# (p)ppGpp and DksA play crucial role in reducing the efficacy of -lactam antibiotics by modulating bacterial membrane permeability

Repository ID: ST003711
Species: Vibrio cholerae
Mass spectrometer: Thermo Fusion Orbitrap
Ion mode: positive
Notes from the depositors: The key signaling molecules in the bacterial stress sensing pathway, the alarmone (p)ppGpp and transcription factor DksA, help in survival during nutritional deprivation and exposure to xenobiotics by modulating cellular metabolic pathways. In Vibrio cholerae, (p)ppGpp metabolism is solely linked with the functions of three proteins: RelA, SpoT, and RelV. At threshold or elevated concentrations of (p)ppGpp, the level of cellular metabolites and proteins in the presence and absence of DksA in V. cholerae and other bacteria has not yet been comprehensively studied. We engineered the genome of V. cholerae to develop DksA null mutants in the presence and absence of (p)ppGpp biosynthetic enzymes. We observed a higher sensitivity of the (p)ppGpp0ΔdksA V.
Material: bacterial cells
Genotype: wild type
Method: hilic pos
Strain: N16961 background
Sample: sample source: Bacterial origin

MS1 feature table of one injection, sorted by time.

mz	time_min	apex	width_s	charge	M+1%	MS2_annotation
441.3324	3.23	1.3e5	11	1	29	C24H45N2O5+
174.1853	3.26	1.6e5	7	-	-
114.8939	3.29	9.5e4	174	-	-
439.3296	3.47	1.8e5	9	1	24
88.0758	3.47	1.0e5	55	-	-
202.1801	3.50	3.3e7	9	1	10
137.0459	3.50	1.2e6	21	1	6
102.0914	3.50	1.5e5	16	1	7	C5H12NO+
203.1772	3.50	1.2e5	9	1	14
158.1539	3.50	8.7e4	11	-	-	C9H20NO+
307.0440	3.53	1.7e6	21	1	11
269.0881	3.53	7.7e5	21	1	13
291.0699	3.59	1.3e5	23	1	13
246.2427	3.59	9.6e4	14	1	14
302.1964	3.79	2.4e6	12	1	16
152.0569	3.85	9.3e5	20	1	6	C5H6N5O+
190.0127	3.85	5.9e5	18	1	6
304.2999	3.88	2.1e5	7	1	22
332.3312	3.88	1.0e5	9	1	31
139.0504	4.12	5.0e5	9	1	8	Urocanic acid, C6H6N2O2 [M+H]+
260.7609	4.12	9.8e4	128	-	-
88.0758	4.15	9.5e4	213	-	-	C4H10NO+
150.1126	4.24	2.1e6	9	1	7
166.0864	4.62	7.4e5	25	1	11	C9H12NO2+
304.2999	4.62	2.8e5	7	1	22
120.0809	4.62	2.1e5	25	-	-	C8H10N+
260.0531	4.62	8.6e4	20	1	10
136.1121	4.68	1.1e5	11	1	9
132.1020	4.74	1.3e6	21	1	7
86.0966	4.74	2.4e5	36	1	6	C5H12N+
205.0972	4.77	1.4e5	21	1	14	Tryptophan, C11H12N2O2 [M+H]+
239.1060	4.83	1.1e5	12	1	10	4-(2-Hydroxyethyl)-1-piperazineethanesulfonic acid, C8H18N2O4S [M+H]+
284.0991	4.89	8.5e5	14	1	11	C10H14N5O5+
152.0568	4.89	2.6e5	14	1	6	C5H6N5O+
322.0550	4.92	7.2e5	16	1	11
184.1332	4.98	1.3e5	7	-	-	C10H18NO2+
360.2130	5.01	3.2e5	11	1	17	C16H30N3O6+
116.1435	5.04	2.3e5	7	-	-
316.3092	5.13	2.8e5	9	2	40
479.1872	5.13	1.6e5	9	1	21
631.6111	5.13	8.3e4	9	-	-
262.7580	5.16	1.1e5	128	-	-
114.8928	5.19	2.0e5	172	-	-
144.1020	5.19	9.9e4	12	1	8
336.6906	5.19	9.5e4	128	-	-
143.1179	5.22	1.3e5	9	-	-	C7H15N2O+
118.0864	5.25	8.1e5	11	1	6
241.2037	5.25	5.4e5	7	2	31
156.0422	5.25	1.2e5	11	-	-
158.1540	5.31	1.8e6	9	1	10
150.0584	5.31	4.3e5	11	1	7	Methionine, C5H11NO2S [M+H]+
222.9406	5.34	3.5e5	9	1	6
247.0578	5.34	3.4e5	7	1	7
206.9666	5.34	1.2e5	9	-	-
260.8965	5.34	1.0e5	9	-	-
334.8290	5.34	9.8e4	12	-	-
285.0136	5.34	9.5e4	7	-	-
322.9695	5.34	9.4e4	7	-	-
74.0966	5.39	3.1e5	247	-	-
360.2129	5.39	1.1e5	11	1	18	C16H30N3O6+
346.1973	5.42	1.9e5	9	1	16
185.1648	5.48	1.3e5	7	-	-	C10H21N2O+
239.1060	5.48	9.0e4	7	-	-
118.0864	5.51	6.8e5	9	1	7
72.0809	5.51	1.8e5	9	-	-
148.0969	5.51	1.7e5	9	-	-	C6H14NO3+
182.0812	5.57	1.8e5	9	1	9	C9H12NO3+
116.0708	5.63	9.6e5	9	1	7
258.1700	5.63	3.2e5	9	1	13	C13H24NO4+
247.0578	5.63	1.3e5	9	-	-
263.0697	5.63	1.1e5	9	-	-
174.1601	5.63	1.0e5	58	-	-	C8H20N3O+
181.0285	5.69	2.7e5	53	1	7
165.0509	5.69	9.8e4	60	1	14
222.9406	5.72	1.2e5	9	-	-
200.0230	5.75	9.1e4	39	-	-
158.0125	5.75	8.3e4	53	-	-
203.2232	5.78	7.0e5	36	1	11	Spermine, C10H26N4 [M+H]+
215.2231	5.78	4.1e5	43	-	-	C11H27N4+
140.0020	5.78	3.1e5	52	1	6
234.9172	5.78	1.5e5	32	-	-
136.9403	5.81	6.6e5	41	1	2
218.9432	5.81	9.5e4	32	-	-
176.8753	5.87	1.7e5	25	-	-
94.9297	5.87	1.2e5	28	-	-
786.1643	5.93	1.0e5	5	-	-
143.0816	5.96	2.3e5	7	-	-
355.0114	5.99	1.1e5	11	1	9
680.1100	6.02	1.6e5	5	1	25	C20H32N3O19P2+
718.0659	6.02	8.8e4	5	1	24
560.0790	6.05	1.6e6	7	1	17	C15H24N5O14P2+
90.0551	6.05	6.7e5	9	-	-
598.0349	6.05	4.5e5	7	1	20
608.0889	6.05	4.1e5	7	1	21
646.0448	6.05	2.3e5	7	-	-
635.9908	6.05	2.0e5	7	1	19
719.3094	6.05	1.6e5	9	1	42
430.9633	6.05	1.6e5	7	-	-
684.0006	6.05	1.4e5	7	-	-
582.0610	6.05	1.0e5	7	-	-
620.0170	6.05	8.2e4	7	-	-
223.9722	6.08	6.5e5	9	1	6
408.9813	6.08	2.9e5	7	1	15
207.9983	6.08	2.7e5	9	1	5
755.1419	6.08	2.2e5	7	1	23
104.1071	6.08	2.2e5	9	-	-	C5H14NO [M]+
393.0073	6.08	2.2e5	7	1	10
371.0254	6.08	2.0e5	7	1	8
446.9371	6.08	1.6e5	9	1	13
148.0824	6.08	9.5e4	7	-	-
355.0514	6.08	9.0e4	9	-	-
193.1183	6.08	8.2e4	7	-	-
148.0605	6.10	3.8e7	9	1	0	glutamic acid, C5H9NO4 [M+H]+
130.0500	6.10	5.6e6	9	1	6
149.0639	6.10	1.8e6	9	1	2
102.0551	6.10	9.5e5	9	1	4
84.0446	6.10	9.4e5	9	1	5
186.0163	6.10	3.5e5	7	-	-
217.1183	6.10	2.8e5	7	1	8	C9H17N2O4+
257.1244	6.10	1.9e5	9	1	10	C10H17N4O4+
174.8864	6.10	1.7e5	9	-	-
132.0768	6.10	1.2e5	9	-	-
714.1155	6.10	1.2e5	5	-	-
212.8423	6.10	9.9e4	9	-	-
200.1757	6.10	8.9e4	9	-	-
175.0715	6.13	2.0e6	7	1	7
243.1088	6.13	2.6e5	9	-	-	C9H15N4O4+
194.1175	6.13	2.0e5	46	1	11	C11H16NO2+
584.0889	6.13	1.7e5	7	-	-
213.0272	6.13	9.7e4	7	-	-
120.0657	6.16	8.7e5	10	1	4	C4H10NO3+
381.0794	6.16	6.5e5	7	1	13
162.0761	6.16	5.4e5	7	1	6
291.1187	6.16	5.0e5	7	1	11
332.0755	6.16	2.1e5	10	1	12
329.0746	6.16	1.8e5	7	-	-
74.0602	6.16	1.0e5	10	-	-
620.1002	6.16	9.7e4	9	1	18
348.0706	6.19	3.1e6	11	1	11
386.0263	6.19	3.9e5	11	1	11
235.0925	6.19	1.9e5	9	-	-
162.1125	6.19	1.2e5	9	-	-	C7H16NO3+
423.9822	6.19	1.2e5	11	1	11
74.0966	6.19	1.2e5	62	-	-
370.0524	6.19	9.0e4	11	-	-
136.0619	6.22	1.3e6	14	1	6	C5H6N5+
247.0938	6.22	4.7e5	18	1	11	C10H11N6O2+
325.0432	6.22	3.8e5	11	1	10
146.0925	6.22	3.0e5	7	-	-	4-guanidinobutanoic acid, C5H11N3O2 [M+H]+
173.0210	6.22	2.5e5	11	-	-
182.0924	6.22	1.6e5	7	-	-	C8H12N3O2+
248.9327	6.22	1.2e5	12	-	-
484.1167	6.22	1.1e5	7	-	-
204.0867	6.22	9.2e4	9	-	-
219.0976	6.22	8.9e4	9	-	-
247.1290	6.25	1.2e6	9	1	11
275.1351	6.25	1.1e6	7	1	10	C10H19N4O5+
217.1296	6.25	6.6e5	7	1	8
203.1026	6.25	3.7e5	7	1	9
245.1132	6.25	3.2e5	7	1	12
233.1132	6.25	2.7e5	9	-	-
150.1125	6.28	1.2e5	9	-	-
147.0766	6.31	8.8e5	7	-	-	Glutamine, C5H10N2O3 [M+H]+
261.0371	6.31	6.2e5	9	1	7
278.0636	6.31	4.7e5	9	1	6	C6H17NO9P+
298.9929	6.31	4.6e5	9	1	6
336.9488	6.31	2.7e5	11	1	9
98.9843	6.31	1.5e5	12	-	-
104.0707	6.31	1.4e5	11	-	-
283.0190	6.31	1.2e5	11	-	-
320.9749	6.31	1.1e5	11	-	-
180.0867	6.31	9.6e4	9	-	-
189.1235	6.34	1.3e6	7	1	9
122.0813	6.34	1.2e6	7	1	4
364.0653	6.34	5.6e5	11	1	11
324.0592	6.34	4.3e5	11	1	11
112.0506	6.34	1.4e5	11	-	-
402.0212	6.34	1.3e5	11	1	10
362.0150	6.34	1.2e5	11	1	11
133.0609	6.37	3.5e5	9	1	4
613.1593	6.37	1.1e5	7	1	23
428.0368	6.37	1.0e5	30	1	13
168.0768	6.37	8.3e4	9	-	-
216.0632	6.40	3.6e5	7	-	-
176.1030	6.40	1.7e5	9	1	6	Citrulline, C6H13N3O3 [M+H]+
156.0768	6.40	1.6e5	23	1	8
254.0190	6.40	1.1e5	7	-	-
462.2195	6.43	2.1e5	7	1	20
174.8960	6.46	4.6e5	27	-	-
310.8287	6.46	2.0e5	21	-	-
294.8548	6.49	1.2e5	20	-	-
158.9220	6.52	1.0e5	30	-	-
216.1708	6.58	1.3e6	7	1	12	C10H22N3O2+
196.8779	6.60	1.3e5	39	-	-
212.8518	6.63	2.6e5	49	-	-
186.1601	6.66	1.8e5	11	1	11	C9H20N3O+
522.2029	6.69	3.7e5	9	1	21
543.1322	6.69	1.7e5	9	1	22
106.0864	6.72	2.0e5	9	1	5
131.1180	6.75	1.3e7	9	1	0
